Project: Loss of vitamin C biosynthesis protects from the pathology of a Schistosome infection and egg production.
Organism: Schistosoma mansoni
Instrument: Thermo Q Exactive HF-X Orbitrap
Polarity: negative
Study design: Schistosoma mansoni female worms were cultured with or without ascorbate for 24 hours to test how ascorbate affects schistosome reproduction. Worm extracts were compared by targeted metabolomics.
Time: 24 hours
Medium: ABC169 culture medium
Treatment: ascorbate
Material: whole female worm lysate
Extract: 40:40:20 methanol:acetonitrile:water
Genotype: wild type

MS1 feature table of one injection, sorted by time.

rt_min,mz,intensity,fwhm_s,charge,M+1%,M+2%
2.74,115.933,2.5e6,10,-,-,-
2.74,103.957,2.4e6,19,-,-,-
2.74,216.830,2.1e6,11,-,-,-
2.74,185.118,1.4e6,6,-,-,-
2.74,213.964,1.2e6,7,-,-,-
2.74,238.109,1.2e6,7,-,-,-
2.74,196.011,1.1e6,6,-,-,-
2.74,105.955,1.0e6,15,-,-,-
2.74,303.766,8.8e5,9,-,-,-
2.74,227.129,8.2e5,7,-,-,-
2.74,273.127,7.4e5,9,-,-,-
2.74,196.025,6.6e5,6,-,-,-
2.74,215.165,6.6e5,6,-,-,-
2.74,240.876,6.5e5,5,-,-,-
2.74,221.082,6.2e5,6,-,-,-
2.74,277.123,5.9e5,6,-,-,-
2.74,188.986,5.7e5,8,-,-,-
2.74,153.092,5.5e5,6,-,-,-
2.74,357.240,4.5e5,7,-,-,-
2.74,278.115,4.5e5,5,-,-,-
2.74,223.798,4.0e5,8,-,-,-
2.74,213.150,3.9e5,8,-,-,-
2.74,229.145,3.8e5,6,-,-,-
2.74,217.014,3.4e5,7,-,-,-
2.74,285.207,2.1e5,8,-,-,-
2.76,185.028,2.3e6,6,-,-,-
2.76,580.362,1.8e6,6,1,26,-
2.76,159.103,1.5e6,5,-,-,-
2.76,151.040,1.4e6,6,-,-,-
2.76,169.087,1.3e6,6,-,-,-
2.76,173.082,1.2e6,6,-,-,-
2.76,343.140,1.2e6,5,-,-,-
2.76,282.208,1.1e6,6,-,-,-
2.76,215.093,1.1e6,6,-,-,-
2.76,141.092,1.1e6,7,-,-,-
2.76,187.134,1.1e6,7,-,-,-
2.76,608.393,1.1e6,6,-,-,-
2.76,327.181,9.8e5,6,-,-,-
2.76,79.957,9.7e5,6,-,-,-
2.76,201.113,9.4e5,5,-,-,-
2.76,247.109,8.5e5,5,-,-,-
2.76,213.113,8.4e5,5,-,-,-
2.76,167.071,8.4e5,7,-,-,-
2.76,204.124,7.7e5,5,-,-,-
2.76,177.092,6.8e5,3,-,-,-
2.76,96.960,6.7e5,6,-,-,-
2.76,162.903,6.5e5,5,-,-,-
2.76,183.103,6.0e5,5,-,-,-
2.76,257.140,5.7e5,5,-,-,-
2.76,225.077,5.3e5,6,-,-,-
2.76,229.108,5.2e5,7,-,-,-
2.76,225.428,5.1e5,14,-,-,-
2.76,179.071,5.1e5,8,-,-,-
2.76,325.166,4.7e5,7,-,-,-
2.76,241.108,4.4e5,6,-,-,-
2.76,197.049,3.8e5,7,-,-,-
2.76,211.061,3.6e5,7,-,-,-
2.76,225.113,3.5e5,5,-,-,-
2.76,215.129,3.3e5,9,-,-,-
2.76,300.491,3.1e5,11,-,-,-
2.76,243.124,3.1e5,9,-,-,-
2.76,181.087,2.8e5,6,-,-,-
2.76,255.309,2.0e5,48,-,-,-
2.76,218.051,1.9e5,35,-,-,-
2.77,508.341,2.5e6,6,1,25,-
2.77,233.030,2.4e6,5,-,-,-
2.77,133.992,2.3e6,5,-,-,-
2.77,343.260,2.2e6,6,1,17,-
2.77,262.096,1.8e6,6,-,-,-
2.77,243.172,1.8e6,5,-,-,-
2.77,151.076,1.6e6,5,-,-,-
2.77,181.992,1.6e6,6,-,-,-
2.77,315.082,1.5e6,5,-,-,-
2.77,153.056,1.5e6,5,-,-,-
2.77,909.551,1.4e6,5,1,56,-
2.77,159.066,1.4e6,7,-,-,-
2.77,175.098,1.3e6,6,-,-,-
2.77,309.062,1.2e6,3,-,-,-
2.77,223.978,1.2e6,5,-,-,-
2.77,279.081,1.2e6,5,-,-,-
2.77,140.951,1.1e6,3,-,-,-
2.77,307.112,1.0e6,5,-,-,-
2.77,172.062,1.0e6,3,-,-,-
2.77,179.035,9.8e5,5,-,-,-
2.77,95.025,9.5e5,5,-,-,-
2.77,833.519,9.3e5,5,-,-,-
2.77,913.582,8.6e5,5,-,-,-
2.77,911.566,8.5e5,5,1,78,-
2.77,261.128,7.9e5,5,-,-,-
2.77,155.071,6.7e5,7,-,-,-
2.77,194.082,6.6e5,3,-,-,-
2.77,201.077,6.6e5,9,-,-,-
2.77,215.006,6.3e5,5,-,-,-
2.77,295.113,6.3e5,5,-,-,-
2.77,111.009,6.1e5,8,-,-,-
2.77,116.025,5.9e5,5,-,-,-
2.77,225.976,5.6e5,7,-,-,-
2.77,602.347,5.6e5,5,-,-,-
2.77,492.346,5.4e5,5,-,-,-
2.77,498.290,5.2e5,5,-,-,-
